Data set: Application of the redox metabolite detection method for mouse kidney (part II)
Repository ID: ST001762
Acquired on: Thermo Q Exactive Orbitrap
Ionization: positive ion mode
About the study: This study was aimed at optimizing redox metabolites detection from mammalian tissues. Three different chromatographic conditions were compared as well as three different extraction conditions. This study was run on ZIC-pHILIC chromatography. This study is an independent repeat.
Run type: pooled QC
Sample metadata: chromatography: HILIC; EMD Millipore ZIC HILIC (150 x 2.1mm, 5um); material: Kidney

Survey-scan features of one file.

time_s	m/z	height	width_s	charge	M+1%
427	74.096	5.8e6	27	-	-
427	304.175	1.9e6	16	1	14
427	120.065	1.4e6	25	1	5
427	72.081	6.2e5	19	-	-
428	471.014	5.6e5	22	-	-
430	449.032	3.8e6	22	1	16
433	244.094	1.2e6	16	1	9
434	786.165	1.6e6	18	1	31
434	284.099	1.5e6	21	1	12
437	306.081	6.2e5	24	1	11
440	394.164	6.7e5	16	1	16
446	116.071	2.3e7	16	1	6
446	122.084	3.0e6	16	-	-
446	556.082	1.2e6	16	1	19
446	133.061	9.0e5	16	1	4
446	115.050	5.5e5	16	-	-
448	136.076	5.0e5	18	1	11
449	160.097	8.5e5	18	1	8
452	182.081	4.8e6	19	1	10
452	165.055	7.1e5	19	1	12
452	192.108	6.3e5	21	-	-
454	74.096	5.5e6	10	-	-
454	189.123	9.1e5	18	1	10
454	236.014	5.5e5	24	1	9
457	74.096	4.6e6	6	-	-
457	143.081	1.9e6	7	-	-
460	74.096	4.9e6	10	-	-
461	163.116	7.8e5	4	-	-
464	143.081	2.7e6	12	1	7
464	146.081	1.0e6	18	-	-
465	161.092	1.1e6	15	-	-
467	376.026	3.7e6	36	1	13
470	74.096	5.4e6	13	-	-
470	146.117	1.3e6	4	-	-
471	290.159	2.5e6	15	1	17
471	304.139	2.0e6	13	1	13
471	398.008	8.2e5	37	1	18
473	371.113	2.3e6	16	1	14
473	162.103	9.8e5	18	-	-
473	162.169	5.4e5	12	-	-
